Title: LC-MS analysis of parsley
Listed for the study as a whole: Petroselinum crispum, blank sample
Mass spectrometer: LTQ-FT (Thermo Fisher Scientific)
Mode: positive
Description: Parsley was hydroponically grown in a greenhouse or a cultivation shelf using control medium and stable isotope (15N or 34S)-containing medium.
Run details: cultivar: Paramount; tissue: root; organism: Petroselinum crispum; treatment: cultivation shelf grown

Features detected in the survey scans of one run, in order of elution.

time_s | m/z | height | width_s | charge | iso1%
664 | 852.5870 | 6.3e4 | 9 | - | -
664 | 786.5962 | 5.3e4 | 9 | - | -
664 | 800.5730 | 5.3e4 | 10 | - | -
664 | 718.6087 | 5.0e4 | 10 | - | -
664 | 854.5848 | 4.8e4 | 10 | - | -
664 | 884.5346 | 4.7e4 | 8 | - | -
664 | 686.6610 | 4.3e4 | 9 | - | -
664 | 886.5319 | 4.2e4 | 7 | - | -
664 | 952.5211 | 4.2e4 | 12 | - | -
664 | 954.5204 | 4.1e4 | 9 | - | -
664 | 602.6992 | 3.9e4 | 24 | - | -
664 | 208.8833 | 3.7e4 | 27 | - | -
664 | 1038.4806 | 3.5e4 | 13 | - | -
664 | 258.8992 | 3.4e4 | 16 | - | -
664 | 938.5454 | 3.4e4 | 14 | - | -
664 | 752.6502 | 3.1e4 | 9 | - | -
664 | 968.4971 | 3.0e4 | 8 | - | -
666 | 274.8732 | 1.1e5 | 8 | - | -
666 | 1022.5127 | 4.2e4 | 22 | - | -
667 | 691.0756 | 9.6e4 | 8 | - | -
667 | 360.8327 | 4.2e4 | 20 | - | -
667 | 494.9468 | 3.3e4 | 7 | - | -
667 | 578.9083 | 3.1e4 | 7 | - | -
667 | 746.8315 | 3.0e4 | 7 | - | -
669 | 746.6946 | 8.9e4 | 12 | - | -
669 | 914.6175 | 8.1e4 | 13 | - | -
669 | 998.5799 | 6.5e4 | 12 | - | -
669 | 1000.5779 | 5.9e4 | 12 | - | -
669 | 494.8097 | 5.9e4 | 15 | - | -
669 | 816.6806 | 4.3e4 | 10 | - | -
669 | 258.8993 | 3.8e4 | 12 | - | -
669 | 410.9855 | 3.6e4 | 7 | - | -
669 | 428.8204 | 3.6e4 | 22 | - | -
669 | 729.6726 | 3.5e4 | 12 | - | -
669 | 618.7061 | 3.5e4 | 10 | - | -
669 | 982.6042 | 3.3e4 | 12 | - | -
669 | 782.6381 | 3.1e4 | 10 | - | -
669 | 871.5906 | 3.1e4 | 10 | - | -
671 | 946.5657 | 1.3e5 | 12 | 1 | 25
671 | 528.7557 | 1.2e5 | 15 | - | -
671 | 444.7942 | 9.8e4 | 15 | - | -
671 | 426.8222 | 9.7e4 | 23 | - | -
671 | 830.6565 | 9.6e4 | 12 | - | -
671 | 662.7325 | 9.2e4 | 15 | - | -
671 | 1014.5532 | 8.4e4 | 12 | - | -
671 | 502.6194 | 8.2e4 | 10 | - | -
671 | 1030.5281 | 8.1e4 | 12 | 1 | 37
671 | 512.7818 | 7.3e4 | 17 | - | -
671 | 832.6534 | 7.2e4 | 12 | - | -
671 | 578.7712 | 7.2e4 | 15 | - | -
671 | 596.7432 | 6.9e4 | 17 | - | -
671 | 1100.5136 | 5.6e4 | 14 | - | -
671 | 814.6819 | 5.0e4 | 12 | - | -
671 | 821.6216 | 5.0e4 | 10 | 1 | 56
671 | 1084.5403 | 4.9e4 | 8 | - | -
671 | 653.6986 | 4.8e4 | 10 | 1 | 49
671 | 730.7196 | 4.7e4 | 12 | - | -
671 | 813.6342 | 4.7e4 | 8 | 1 | 57
671 | 737.6605 | 4.6e4 | 15 | - | -
671 | 661.6856 | 4.6e4 | 8 | - | -
671 | 950.5620 | 4.4e4 | 12 | - | -
671 | 771.6537 | 4.3e4 | 10 | - | -
671 | 687.6924 | 4.3e4 | 12 | - | -
671 | 748.6918 | 4.2e4 | 13 | - | -
671 | 702.6668 | 4.1e4 | 10 | - | -
671 | 787.6279 | 4.1e4 | 8 | - | -
671 | 542.8273 | 4.1e4 | 10 | - | -
671 | 542.7186 | 3.9e4 | 18 | - | -
671 | 898.6431 | 3.9e4 | 12 | - | -
671 | 745.6451 | 3.8e4 | 12 | 1 | 69
671 | 410.8483 | 3.7e4 | 15 | - | -
671 | 829.6080 | 3.6e4 | 12 | 1 | 59
671 | 794.7119 | 3.5e4 | 8 | - | -
671 | 1018.5520 | 3.5e4 | 12 | - | -
671 | 728.6738 | 3.3e4 | 10 | - | -
671 | 336.9487 | 3.2e4 | 10 | - | -
671 | 866.6007 | 3.2e4 | 10 | - | -
671 | 1168.4993 | 3.1e4 | 10 | - | -
671 | 682.7026 | 3.0e4 | 10 | - | -
671 | 580.7695 | 3.0e4 | 12 | - | -
671 | 889.6114 | 3.0e4 | 8 | - | -
672 | 930.5917 | 1.3e5 | 13 | 1 | 35
672 | 342.8608 | 7.4e4 | 17 | - | -
672 | 1016.5513 | 7.0e4 | 13 | - | -
672 | 882.5738 | 6.7e4 | 12 | - | -
672 | 798.6119 | 5.6e4 | 8 | - | -
672 | 916.6160 | 5.2e4 | 12 | - | -
672 | 652.6998 | 5.2e4 | 12 | - | -
672 | 664.7305 | 5.1e4 | 19 | - | -
672 | 660.6862 | 4.9e4 | 10 | - | -
672 | 619.7046 | 4.8e4 | 10 | - | -
672 | 738.6588 | 4.3e4 | 13 | - | -
672 | 1082.5418 | 4.0e4 | 12 | - | -
672 | 820.6227 | 4.0e4 | 7 | - | -
672 | 1116.4885 | 3.9e4 | 17 | - | -
672 | 703.6663 | 3.9e4 | 12 | - | -
672 | 770.6543 | 3.8e4 | 13 | - | -
672 | 1098.5137 | 3.7e4 | 12 | - | -
672 | 753.6355 | 3.6e4 | 7 | - | -
672 | 1114.4900 | 3.6e4 | 10 | - | -
